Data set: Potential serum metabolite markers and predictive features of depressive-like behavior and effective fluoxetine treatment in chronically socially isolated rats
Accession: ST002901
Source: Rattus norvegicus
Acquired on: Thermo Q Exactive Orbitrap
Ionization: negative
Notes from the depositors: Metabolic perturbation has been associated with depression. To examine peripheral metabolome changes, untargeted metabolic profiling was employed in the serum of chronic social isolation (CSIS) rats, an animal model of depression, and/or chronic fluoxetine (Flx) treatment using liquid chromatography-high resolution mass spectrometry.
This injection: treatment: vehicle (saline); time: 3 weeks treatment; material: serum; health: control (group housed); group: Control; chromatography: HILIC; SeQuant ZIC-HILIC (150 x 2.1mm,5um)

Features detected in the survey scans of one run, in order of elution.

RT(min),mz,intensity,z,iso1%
5.53,200.057,9.7e4,-,-
5.53,404.966,8.1e4,-,-
5.53,140.036,8.0e4,-,-
5.53,152.036,7.8e4,-,-
5.53,523.108,7.0e4,1,31
5.53,173.010,6.7e4,-,-
5.53,162.840,6.5e4,-,-
5.53,406.963,6.0e4,-,-
5.53,244.060,4.8e4,-,-
5.53,367.045,4.5e4,-,-
5.53,474.184,4.3e4,-,-
5.53,390.098,4.1e4,-,-
5.53,280.950,2.7e4,-,-
5.53,454.114,2.5e4,-,-
5.53,307.969,2.4e4,-,-
5.53,79.957,2.1e4,-,-
5.53,408.960,2.0e4,-,-
5.53,555.238,1.9e4,-,-
5.53,294.065,1.8e4,-,-
5.53,153.032,1.8e4,-,-
5.53,124.042,1.7e4,-,-
5.53,69.761,1.7e4,-,-
5.53,363.130,1.7e4,-,-
5.53,361.088,1.6e4,-,-
5.53,187.862,1.6e4,-,-
5.53,278.070,1.4e4,-,-
5.53,116.008,1.3e4,-,-
5.53,141.869,1.1e4,-,-
5.53,182.023,1.1e4,-,-
5.53,120.998,9.1e3,-,-
5.58,150.024,9.4e4,-,-
5.58,475.066,7.3e4,-,-
5.58,160.843,6.5e4,-,-
5.58,122.026,6.0e4,-,-
5.58,505.077,3.9e4,-,-
5.58,583.255,3.8e4,-,-
5.58,177.035,3.7e4,-,-
5.58,311.050,3.6e4,-,-
5.58,123.972,3.3e4,-,-
5.58,758.355,3.2e4,-,-
5.58,318.021,3.1e4,-,-
5.58,244.028,2.9e4,-,-
5.58,82.030,2.7e4,-,-
5.58,471.119,2.5e4,-,-
5.58,293.110,2.3e4,-,-
5.58,373.002,2.2e4,-,-
5.58,151.027,2.2e4,-,-
5.58,469.001,2.2e4,-,-
5.58,164.837,1.8e4,-,-
5.58,211.047,1.7e4,-,-
5.58,204.945,1.5e4,-,-
5.58,191.995,1.3e4,-,-
5.64,484.067,5.6e5,1,20
5.64,230.997,5.0e5,1,8
5.64,424.103,3.3e5,1,15
5.64,261.007,2.9e5,1,10
5.64,536.209,1.1e5,-,-
5.64,554.315,4.0e4,1,38
5.64,159.034,3.2e4,-,-
5.64,89.018,2.9e4,-,-
5.64,324.975,2.2e4,-,-
5.64,79.957,2.1e4,-,-
5.64,297.956,1.9e4,-,-
5.64,60.000,1.8e4,-,-
5.64,191.011,1.5e4,-,-
5.64,206.050,1.3e4,-,-
5.69,160.041,4.6e5,-,-
5.69,71.014,1.2e5,-,-
5.69,269.067,1.2e5,-,-
5.69,481.001,9.5e4,1,20
5.69,246.992,9.1e4,-,-
5.69,188.987,6.3e4,-,-
5.69,755.290,6.0e4,1,26
5.69,472.001,5.2e4,-,-
5.69,502.984,4.4e4,-,-
5.69,152.999,4.3e4,-,-
5.69,138.032,4.3e4,-,-
5.69,502.012,3.6e4,-,-
5.69,85.030,3.4e4,-,-
5.69,154.016,3.1e4,-,-
5.69,525.270,2.9e4,-,-
5.69,356.065,2.3e4,-,-
5.69,443.020,2.1e4,-,-
5.69,570.194,2.0e4,-,-
5.69,329.968,1.3e4,-,-
5.69,131.039,8.6e3,-,-
5.75,91.004,5.3e5,-,-
5.75,86.000,3.9e5,-,-
5.75,129.057,3.6e5,-,-
5.75,203.038,2.8e5,1,9
5.75,173.010,2.4e5,1,8
5.75,66.010,1.8e5,-,-
5.75,133.015,1.5e5,-,-
5.75,96.010,1.2e5,-,-
5.75,533.144,9.5e4,1,27
5.75,135.972,8.6e4,-,-
5.75,158.047,7.8e4,-,-
5.75,93.010,5.2e4,-,-
5.75,186.046,5.0e4,-,-
5.75,135.031,3.2e4,-,-
